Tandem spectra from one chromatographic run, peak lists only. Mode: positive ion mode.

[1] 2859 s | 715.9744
mz	356.806	383.814	384.378	384.828	399.724	400.872	425.744	426.767	440.853	441.711	442.674	455.927	467.708	468.875	472.694	483.807	494.906	495.728	510.971	511.743	514.816	515.335	515.761	521.706	522.026	526.992	536.804	542.781	543.179	563.968	564.988	578.790	579.130	591.640	591.965	606.027
rel. int.	48	15	9	66	36	24	11	100	10	37	11	9	14	99	16	51	9	13	92	9	31	9	23	22	16	9	16	21	16	22	20	24	25	12	19	62

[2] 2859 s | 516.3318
mz	57.004	73.991	81.109	88.027	89.004	90.060	108.950	119.069	120.940	130.145	135.125	177.132	186.920	203.105	215.270	241.041	246.802	251.313	271.142	278.303	281.158	295.319	300.753	305.091	325.989	327.168	355.231	359.068	360.268	389.002	401.129	403.023	415.109	445.154	489.336	498.667
rel. int.	5	11	4	100	29	7	9	54	3	3	11	3	3	3	3	6	3	3	3	3	4	6	3	3	3	9	37	4	3	5	6	3	5	6	3	6

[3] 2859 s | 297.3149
mz	54.945	56.962	58.899	68.989	70.985	73.052	74.986	79.030	81.085	83.056	85.088	90.976	93.021	94.975	97.014	99.072	108.966	111.069	120.962	123.142	133.007	135.008	139.078	142.967	155.995	225.057	226.162	227.002	228.163	229.126	241.177	267.030	278.837	279.215	280.969	282.983
rel. int.	32	28	3	12	7	27	6	7	23	13	11	23	7	7	9	4	4	15	7	5	6	4	4	4	4	36	11	100	4	8	4	3	4	5	8	18

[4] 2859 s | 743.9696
mz	125.086	184.018	185.000	286.346	356.026	358.744	386.750	401.767	414.793	415.427	429.304	443.875	455.007	456.822	457.309	470.822	471.806	472.129	484.546	486.665	497.871	498.888	499.268	513.859	514.354	527.716	528.294	540.859	541.910	580.618	586.493	621.662	622.872	651.387	685.863	728.685
rel. int.	6	29	10	100	6	10	16	11	6	7	8	6	5	22	6	24	7	7	11	5	6	15	14	51	6	14	5	55	7	9	5	6	44	6	7	6

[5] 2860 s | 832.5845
mz	86.107	91.016	125.056	146.895	148.985	167.037	184.006	220.922	225.160	239.013	267.091	269.266	280.861	285.131	299.139	303.236	343.014	355.039	358.904	370.151	372.980	415.022	440.139	489.225	503.320	524.480	561.535	573.565	576.835	627.622	649.187	649.595	650.085	773.497	773.867	797.709
rel. int.	17	11	7	32	12	25	96	16	7	21	5	6	8	16	38	5	5	74	30	6	13	7	4	17	6	5	6	6	4	6	9	100	9	28	6	4

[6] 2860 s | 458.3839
mz	74.017	85.045	88.102	96.995	126.968	133.078	152.939	161.134	180.833	184.996	199.144	201.958	202.933	203.256	205.133	222.152	241.215	277.232	308.280	313.270	315.165	335.203	338.763	342.665	357.755	363.136	367.168	384.730	385.321	386.041	394.273	398.193	412.339	419.291	440.162	441.240
rel. int.	11	5	100	5	59	5	13	8	11	6	36	20	13	13	5	7	7	8	72	5	16	6	6	4	7	7	4	5	8	4	10	5	6	8	6	5

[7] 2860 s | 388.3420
mz	54.894	56.953	71.054	73.911	82.978	89.033	91.008	101.033	102.131	111.056	113.042	129.105	143.149	147.112	148.940	149.975	222.115	225.143	225.984	226.938	228.139	240.863	242.181	259.269	284.956	298.128	298.829	301.875	354.825	355.187	370.856	388.346
rel. int.	2	16	24	6	3	3	12	25	6	53	3	100	3	46	5	2	3	3	6	6	7	5	3	2	6	2	2	3	8	12	3	7

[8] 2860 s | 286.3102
mz	54.933	56.968	69.007	71.083	83.080	86.069	95.945	97.116	99.023	102.050	110.925	112.144	114.072	123.070	125.002	136.922	139.139	142.072	143.151	144.086	145.896	152.923	167.034	180.990	192.794	198.150	223.085	240.889	244.133	251.137	258.104	267.900	269.049	269.885	270.252	272.104
rel. int.	13	100	34	39	14	11	11	39	18	12	9	8	15	8	23	12	20	8	14	20	10	26	11	15	8	9	13	10	30	23	13	8	12	8	9	11

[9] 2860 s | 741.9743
mz	87.948	102.142	110.863	137.837	184.062	185.110	209.061	299.061	319.147	336.002	356.752	368.024	383.864	438.699	451.679	452.249	465.410	490.211	494.063	508.759	511.957	514.802	523.602	535.998	556.983	557.347	557.856	567.790	576.076	588.759	616.556	617.678	618.028	619.775	621.176	686.620
rel. int.	13	48	13	16	100	15	14	33	17	11	34	11	14	18	32	15	13	24	12	98	15	20	22	88	14	12	13	14	17	14	15	26	42	11	13	20

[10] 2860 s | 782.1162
mz	86.046	88.087	184.051	426.776	468.781	510.832	525.842	553.013	585.014	599.343
rel. int.	4	23	100	3	6	5	6	17	9	2

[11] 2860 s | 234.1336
mz	44.958	54.947	68.975	70.965	83.112	85.053	89.087	93.034	95.048	99.029	101.039	109.118	110.054	111.060	115.119	122.076	123.010	128.964	135.099	146.944	152.023	155.038	160.028	162.053	173.046	174.985	190.084	191.028	192.001	199.119	204.001	206.118	216.069	217.074	220.070
rel. int.	20	14	3	16	14	5	13	3	3	10	16	3	3	55	4	3	2	12	3	3	3	74	2	3	100	4	2	2	3	13	2	6	6	97	2

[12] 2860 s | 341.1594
mz	56.980	67.031	69.026	71.070	73.029	75.000	81.072	83.068	85.073	91.100	99.060	102.114	109.086	137.102	155.099	238.799	281.185	285.351	299.116	323.213	324.983
rel. int.	13	3	6	12	89	6	7	4	8	85	100	3	4	4	2	2	2	3	2	3	31

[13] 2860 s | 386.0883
mz	73.008	74.059	88.062	91.009	92.053	98.992	102.071	123.113	149.032	150.003	167.039	168.004	219.014	221.026	222.124	223.066	224.992	226.041	227.087	227.930	239.000	240.097	245.087	262.796	263.194	282.086	295.079	295.973	296.344	299.031	300.025	327.048	356.667	357.084	357.820	369.033
rel. int.	11	10	4	14	3	5	5	3	10	6	12	3	3	16	23	3	39	58	11	8	21	19	4	4	3	5	3	7	5	6	15	8	4	5	100	4

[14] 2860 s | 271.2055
mz	54.975	57.021	67.063	70.995	81.024	85.035	88.091	96.900	99.132	103.028	105.086	109.098	111.134	118.886	121.139	129.954	130.898	133.081	142.006	145.001	147.126	148.975	154.920	159.184	169.065	175.154	176.902	187.080	189.083	199.984	201.196	211.239	229.031	235.134	243.151	253.221
rel. int.	73	67	20	53	59	39	82	21	55	29	20	47	21	29	38	46	16	26	100	19	34	26	20	43	17	38	17	43	30	19	30	29	61	16	35	57

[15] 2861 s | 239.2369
mz	55.027	57.050	58.969	67.049	68.983	71.036	73.106	81.056	85.005	91.016	95.097	97.080	99.024	102.100	105.025	109.095	119.015	121.145	122.925	132.973	135.165	137.031	141.128	149.103	150.908	155.058	157.054	160.871	163.120	165.030	178.876	183.117	193.118	197.070	211.009	221.059
rel. int.	10	25	12	5	12	11	20	11	5	81	18	8	7	49	45	18	11	6	10	17	6	12	5	8	8	11	5	7	8	5	8	5	13	15	6	100

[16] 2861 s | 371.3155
mz	56.961	71.039	72.997	74.021	75.027	81.046	88.041	91.027	93.007	99.017	101.091	102.012	111.070	123.030	128.942	129.954	131.117	147.036	149.137	151.012	167.078	169.015	172.870	187.015	266.912	270.912	285.090	285.829	286.972	303.117	313.184	331.213	355.251	356.960	359.661	359.982
rel. int.	10	9	67	11	13	6	6	61	18	6	15	7	17	8	27	14	5	9	17	9	6	13	5	8	8	23	34	15	100	11	7	7	21	29	18	16

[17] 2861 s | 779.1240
mz	86.077	88.056	122.938	213.125	250.230	359.974	387.808	402.009	403.921	429.774	440.775	441.771	443.722	451.015	465.970	479.859	485.680	487.443	501.151	508.000	510.991	513.966	517.710	523.970	529.904	545.088	545.641	549.676	550.043	581.879	591.061	604.702	643.059	677.673	718.827	760.997
rel. int.	23	72	21	35	18	29	52	20	18	51	23	27	26	19	52	22	30	18	25	34	20	38	38	20	31	46	30	30	33	100	27	26	21	23	20	18

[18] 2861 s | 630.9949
mz	262.208	264.191	285.279	352.694	356.683	371.989	380.734	381.795	382.743	384.847	395.721	398.696	399.059	413.724	422.880	425.675	426.922	437.050	441.070	455.853	464.955	482.653	483.042	493.761	497.894	506.959	512.170	514.385	522.013	548.751	549.145	549.998	562.718	584.861	589.131	613.217
rel. int.	11	11	8	11	100	19	18	5	10	5	7	31	23	9	26	9	5	8	29	6	16	8	14	5	8	18	5	5	8	5	18	9	6	5	6	5

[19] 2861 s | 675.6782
mz	81.073	95.079	121.094	135.125	147.025	149.185	161.069	175.055	183.966	189.129	203.196	257.077	259.201	273.045	354.898	355.749	369.354	382.784	383.791	384.700	397.873	398.735	399.795	424.798	425.735	440.662	441.074	441.532	442.190	467.844	482.540	483.009	509.948	524.927	552.029	583.904
rel. int.	5	10	4	9	7	4	9	7	25	4	5	4	4	4	4	17	100	10	36	5	4	19	6	8	28	8	6	4	4	44	5	11	40	34	54	7

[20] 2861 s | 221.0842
mz	54.953	56.937	73.029	74.047	74.984	80.985	89.063	90.989	93.077	95.039	97.001	104.936	107.128	121.055	135.046	149.003	153.053	163.089	166.971	177.048	181.070	208.919
rel. int.	3	4	13	2	9	2	3	15	8	2	2	3	2	4	3	100	3	2	2	7	2	5

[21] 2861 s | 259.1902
mz	54.921	56.943	68.939	70.991	80.997	83.026	84.991	95.093	97.025	99.027	101.049	105.006	107.016	109.112	110.076	110.988	114.927	119.049	121.060	122.987	129.041	130.841	133.104	135.075	146.893	149.119	158.930	160.942	175.074	185.196	189.097	199.253	213.189	217.254	231.072	241.237
rel. int.	50	57	23	23	33	21	18	66	14	39	72	53	45	38	15	91	14	58	37	80	100	13	62	13	44	20	24	21	65	37	50	27	17	39	50	40

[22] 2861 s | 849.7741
mz	70.953	81.036	83.010	85.038	86.024	93.080	95.057	97.134	109.047	121.037	136.940	184.117	239.151	265.226	292.267	313.383	340.230	513.115	549.601	550.486	550.892	551.535	552.587	553.562	565.388	572.784	575.465	575.983	576.593	577.431	577.824	578.567	579.109	603.981	604.719	790.680
rel. int.	7	8	6	5	6	4	7	6	9	4	8	12	8	6	4	7	4	4	54	69	5	28	24	4	4	4	64	7	100	13	4	48	10	4	26	8

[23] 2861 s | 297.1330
mz	54.953	56.971	69.001	71.069	73.024	73.927	75.018	81.048	83.019	85.092	87.037	91.033	93.065	94.983	97.119	121.122	123.083	132.970	139.091	143.077	147.041	151.138	181.136	195.043	223.229	225.069	226.082	227.053	229.002	237.108	255.230	266.836	267.242	278.994	280.929	282.912
rel. int.	21	29	12	14	32	3	5	15	8	7	2	28	6	4	11	5	6	4	5	3	3	2	3	3	4	33	16	100	14	6	5	3	3	3	11	21

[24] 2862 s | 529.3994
mz	84.985	86.047	88.102	102.109	103.132	104.091	184.058	511.466
rel. int.	3	3	3	100	21	34	38	7

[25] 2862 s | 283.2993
mz	54.965	57.019	88.095	142.077
rel. int.	11	3	37	100

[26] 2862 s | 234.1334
mz	57.010	59.019	68.901	81.006	85.029	101.024	107.046	109.143	119.011	123.068	133.089	135.066	147.015	151.146	156.100	159.018	174.985	179.102	180.025	189.179	193.116	217.153	218.126	219.177
rel. int.	100	2	2	2	3	4	3	3	2	9	4	2	4	3	3	2	3	97	3	2	3	6	3	3

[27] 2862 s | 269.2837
mz	54.897	56.996	67.039	69.093	71.045	83.064	85.070	93.115	95.022	97.081	99.119	107.111	109.085	111.123	120.971	123.153	125.019	130.989	137.047	142.033	148.952	153.025	163.148	167.044	185.018	208.904	213.168	241.287	251.250
rel. int.	38	20	2	10	6	8	6	2	5	6	100	2	2	4	3	3	3	2	4	2	2	3	3	3	2	2	4	3	3

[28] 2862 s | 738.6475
mz	74.049	86.082	102.089	147.039	184.092	185.084	355.705	502.195	534.737	535.148	574.690	616.876	633.713	658.460
rel. int.	2	6	10	3	100	9	2	2	4	3	2	2	3	2

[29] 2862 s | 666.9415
mz	81.029	83.102	94.941	97.117	109.080	111.077	121.092	135.117	147.141	149.058	161.130	175.095	201.148	203.163	205.229	215.193	229.193	233.131	243.189	247.288	257.243	259.276	261.107	273.139	369.329	369.808	445.251	473.815	500.718	501.045	514.997	515.885	530.025	540.902	542.948	624.959
rel. int.	3	3	4	3	7	3	5	5	13	7	13	5	3	4	4	6	4	5	8	4	7	4	3	4	100	6	2	3	4	3	2	6	3	3	10	5

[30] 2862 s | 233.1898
mz	56.996	58.968	69.015	81.035	82.911	93.086	95.014	98.986	105.058	107.062	109.032	111.125	119.046	121.110	129.131	131.055	133.093	135.055	144.941	147.105	149.066	158.967	163.127	169.156	170.039	172.966	175.011	177.070	177.970	186.789	187.219	188.850	190.847	204.934	215.081	217.014
rel. int.	100	55	20	12	11	12	17	16	45	46	13	10	10	26	14	22	26	19	17	19	26	31	23	10	10	22	13	40	31	10	15	17	21	13	57	20

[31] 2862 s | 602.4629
mz	67.015	74.079	78.945	81.020	83.012	97.915	102.099	110.054	121.954	122.938	133.167	135.085	171.183	189.212	246.298	261.759	284.703	354.159	384.417	384.833	399.363	400.091	412.720	413.040	422.677	427.010	427.361	427.699	454.686	455.007	469.661	496.909	511.924	512.233	538.744	555.056
rel. int.	10	9	8	13	14	7	100	6	7	9	6	13	5	5	7	5	5	6	9	8	9	6	20	13	6	8	6	14	11	7	16	5	13	9	8	13

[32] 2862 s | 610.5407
mz	72.958	88.079	91.070	101.878	148.848	174.933	186.959	220.754	221.209	239.111	239.841	257.025	269.012	281.272	284.847	285.232	298.228	299.051	311.213	326.127	337.018	344.041	355.027	370.088	371.663	373.067	384.845	401.189	414.985	418.993	459.325	510.938	575.473	592.536
rel. int.	11	4	9	6	2	2	3	3	3	19	3	3	8	3	11	8	2	23	9	5	3	3	100	2	2	4	10	3	4	8	2	8	7	3

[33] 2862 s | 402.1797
mz	54.950	72.982	74.046	81.026	90.990	91.984	99.097	100.063	128.944	149.113	150.021	157.010	167.084	168.004	171.038	185.083	221.138	222.134	223.979	225.078	225.972	227.013	227.965	239.055	240.058	241.275	259.162	282.005	295.131	296.056	298.224	299.184	299.975	312.927	314.097	367.966
rel. int.	2	12	5	2	15	3	100	32	9	29	13	4	22	13	23	13	36	44	2	72	89	18	12	55	59	3	3	5	17	74	2	16	30	6	17	3

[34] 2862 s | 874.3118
mz	80.975	82.954	84.081	88.065	117.969	119.071	123.114	184.040	306.686	314.321	396.659	434.723	443.749	451.548	468.814	496.653	504.547	517.943	539.712	573.709	574.159	575.201	575.560	576.392	577.694	578.317	601.427	601.749	602.071	627.059	629.617	632.089	666.337	702.314	750.147	855.796
rel. int.	13	6	5	5	8	6	8	7	5	100	7	5	5	5	8	7	6	7	5	5	7	8	55	10	94	14	51	34	17	5	5	5	5	8	6	7

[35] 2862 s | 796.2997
mz	183.999	184.875	401.064	426.824	468.760	497.662	509.123	509.680	510.919	523.517	525.922	551.967	552.977	557.939	583.953	584.866	585.206	588.952	613.532	634.857	640.190	652.986	654.881	661.319	737.326	750.201
rel. int.	100	2	3	5	6	2	3	4	15	3	19	4	36	5	3	12	3	4	7	2	2	4	2	2	3	3

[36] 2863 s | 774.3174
mz	146.927	184.066	186.035	356.840	371.961	385.026	399.683	400.454	426.114	426.849	441.901	442.960	467.742	468.952	483.937	484.278	495.725	509.815	510.859	514.902	525.861	526.868	542.940	547.072	553.116	564.829	579.000	591.875	592.228	593.526	606.051	611.040	652.738	715.874	716.250	717.492
rel. int.	11	12	8	26	6	16	8	13	8	58	21	7	9	67	33	7	10	12	100	45	11	19	55	8	15	11	61	15	9	15	38	10	9	26	15	22

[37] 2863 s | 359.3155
mz	54.970	57.017	71.069	80.943	83.075	85.040	88.031	91.078	95.076	99.017	99.989	106.981	109.072	123.152	137.179	177.043	207.059	225.068	226.142	269.234	270.174	341.248
rel. int.	9	7	5	7	3	6	2	4	4	100	41	2	2	3	3	5	2	4	3	3	15	11

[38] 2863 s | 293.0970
mz	54.922	56.979	58.887	68.943	71.036	75.100	87.882	94.963	97.078	101.069	105.117	107.098	109.126	111.133	119.081	122.951	135.039	148.996	162.996	166.924	179.041	181.076	191.137	192.846	196.941	209.173	215.060	225.151	230.009	232.915	235.120	237.141	250.879	257.163	275.268	278.956
rel. int.	4	13	13	8	5	3	2	6	4	100	3	5	4	4	3	65	3	21	4	3	4	3	5	3	19	6	3	4	3	3	3	9	5	2	5	4

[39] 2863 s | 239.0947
mz	56.975	57.978	58.901	69.052	72.933	74.002	83.028	88.875	90.126	91.013	91.958	95.095	96.914	97.960	102.031	103.063	106.127	107.127	110.058	111.858	121.085	123.126	128.983	134.076	142.126	146.119	149.187	149.867	158.052	165.966	168.897	169.867	201.162	210.950	212.108	221.998
rel. int.	16	17	9	17	52	8	11	24	13	32	13	9	24	12	10	12	8	11	12	11	16	11	7	11	24	11	9	10	24	10	8	11	9	8	21	100

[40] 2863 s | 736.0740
mz	74.091	88.108	184.009	355.795	365.229	370.871	383.846	409.901	414.475	425.910	426.242	441.823	466.702	467.536	467.873	468.800	481.742	509.804	510.269	510.744	511.272	525.134	537.075	551.732	552.096	552.902	566.949	584.084	609.153	618.600	618.927	620.899	657.687	658.019	666.292	718.514
rel. int.	77	100	13	14	26	14	30	14	12	13	13	27	23	31	17	17	16	14	29	20	15	18	34	19	40	12	15	32	22	14	23	50	25	34	16	13

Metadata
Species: Homo sapiens
Mass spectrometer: Orbitrap Eclipse
Method: MS/MS in quadrupole linear ion trap
Material: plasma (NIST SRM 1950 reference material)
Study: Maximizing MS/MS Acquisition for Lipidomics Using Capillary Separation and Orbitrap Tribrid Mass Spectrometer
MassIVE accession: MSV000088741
